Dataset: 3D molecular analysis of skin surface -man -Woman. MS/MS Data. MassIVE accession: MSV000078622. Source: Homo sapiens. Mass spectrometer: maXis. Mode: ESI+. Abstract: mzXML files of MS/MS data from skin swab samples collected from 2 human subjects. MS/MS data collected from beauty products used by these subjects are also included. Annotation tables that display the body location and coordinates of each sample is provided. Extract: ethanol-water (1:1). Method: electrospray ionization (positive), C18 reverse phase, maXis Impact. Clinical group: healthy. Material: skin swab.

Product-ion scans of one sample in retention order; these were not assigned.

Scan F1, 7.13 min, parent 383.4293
m/e: 98.971,107.069,108.078,120.042,125.100,141.957,145.992,165.148,173.128,187.021,191.907,198.132,203.140,231.157,247.986,271.094,279.163,301.226,303.236,303.287,304.308,321.119,342.689,350.334,359.168,381.263,381.295,381.777
intensity: 0.16,1.00,0.23,0.18,0.26,0.17,0.22,0.23,0.27,0.44,0.19,0.23,0.24,0.22,0.23,0.19,0.21,0.17,0.26,0.40,0.20,0.19,0.19,0.22,0.25,0.21,0.50,0.23

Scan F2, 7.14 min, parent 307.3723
m/e: 135.119,149.022,171.154,215.968,218.179,264.225,267.199,284.115,299.037,305.153,305.249,305.294
intensity: 0.90,0.94,1.00,0.76,0.72,0.78,0.70,0.92,0.70,0.94,0.74,0.66

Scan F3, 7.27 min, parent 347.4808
m/e: 127.109,133.103,135.913,141.159,151.095,218.167,227.107,233.867,234.150,240.912,270.835,283.117,286.048,287.186,304.103,306.165,307.234,315.266,323.173,333.299,334.057,345.173,345.229
intensity: 0.40,0.57,0.45,0.30,1.00,0.51,0.55,0.34,0.52,0.11,0.18,0.20,0.38,0.45,0.67,0.43,0.60,0.38,0.43,0.29,0.05,0.37,0.61

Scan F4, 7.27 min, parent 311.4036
m/e: 74.929,109.098,112.989,123.114,128.874,130.976,145.130,161.098,190.164,200.932,205.202,205.222,224.988,226.199,227.080,242.971,256.169,261.863,275.192,290.124,297.128,298.855,301.130,309.130,309.198,309.247
intensity: 0.63,0.68,0.71,0.66,0.66,0.42,0.40,1.00,0.82,0.82,0.15,0.39,0.34,0.39,0.66,0.15,0.48,0.66,0.37,0.63,0.23,0.68,0.32,0.71,0.61,0.40

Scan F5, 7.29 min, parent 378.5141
m/e: 80.909,123.116,152.185,156.857,183.124,221.102,251.920,261.178,290.142,290.186,315.193,325.212,335.888,336.968,338.999,356.020,356.069,356.200,356.733,357.267,357.369,358.883,360.241,367.742,371.679,376.255
intensity: 0.75,0.89,0.91,0.17,0.61,0.84,0.27,0.81,0.75,0.62,0.33,0.56,0.72,0.50,0.56,0.28,0.19,0.19,0.27,0.12,0.20,0.77,0.55,1.00,0.22,0.58

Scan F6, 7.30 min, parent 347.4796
m/e: 145.138,152.099,253.961,305.181,307.256,316.197,328.244,328.270,328.302,345.145,345.207,345.239
intensity: 0.09,0.49,0.39,0.65,0.26,0.65,0.74,0.62,0.59,0.42,0.48,1.00

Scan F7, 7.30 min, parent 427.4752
m/e: 124.993,131.058,136.997,151.095,157.087,273.261,273.929,281.176,283.262,285.275,296.145,305.174,311.291,335.195,347.317,348.249,348.320,348.361,349.316,350.753,368.132,369.198,377.313,403.243,406.498,411.346,425.294,425.346
intensity: 0.11,0.12,0.12,0.26,0.14,0.13,0.14,0.10,0.10,0.14,0.13,0.09,0.10,0.10,1.00,0.13,0.20,0.13,0.12,0.16,0.11,0.13,0.13,0.11,0.12,0.10,0.10,0.15

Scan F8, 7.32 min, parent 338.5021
m/e: 100.076,125.132,128.105,129.127,133.899,135.117,142.119,156.133,167.144,179.099,183.216,212.040,219.033,220.210,225.157,226.212,240.238,248.955,257.040,292.200,292.792,298.279,303.301,318.882,319.988,321.309,322.309,336.271
intensity: 0.50,0.52,0.45,0.50,0.40,1.00,0.48,0.51,0.61,0.66,0.68,0.52,0.48,0.35,0.61,0.39,0.40,0.52,0.58,0.46,0.71,0.41,0.58,0.51,0.40,0.76,0.46,0.44

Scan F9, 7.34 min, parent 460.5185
m/e: 120.080,145.100,149.058,203.088,209.055,211.105,221.139,238.985,265.169,267.947,289.249,308.728,332.724,333.196,334.196,336.214,339.339,347.208,351.205,370.317,425.339,443.346,449.324,449.822,457.359,457.819,458.321,458.347
intensity: 0.83,0.90,0.90,0.83,0.71,0.76,0.88,0.90,0.66,0.85,0.64,0.73,0.81,0.78,0.92,0.64,0.69,0.75,0.95,0.75,0.66,0.76,1.00,0.83,0.69,0.76,0.86,0.76

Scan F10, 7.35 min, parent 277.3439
m/e: 143.115,149.133,164.067,170.033,175.088,275.104,275.163
intensity: 0.39,0.54,0.61,0.49,1.00,0.44,0.85

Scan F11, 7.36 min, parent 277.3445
m/e: 135.113,142.120,143.003,152.946,169.012,198.905,230.153,254.165,264.124,275.106,275.158
intensity: 0.84,0.80,1.00,0.93,0.87,0.91,0.65,0.98,1.00,0.56,0.80

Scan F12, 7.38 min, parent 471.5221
m/e: 177.110,189.163,195.123,207.141,210.092,229.128,260.004,263.210,293.187,298.318,302.882,321.243,329.311,330.229,391.209,391.339,392.341,393.344,394.352,420.361,423.242,424.808,436.331,453.997,455.368,464.401,469.292,469.332
intensity: 0.18,0.12,0.45,0.10,0.10,0.11,0.10,0.09,0.09,0.09,0.10,0.12,0.13,0.09,0.10,1.00,0.27,0.13,0.10,0.14,0.09,0.11,0.11,0.10,0.12,0.17,0.10,0.13
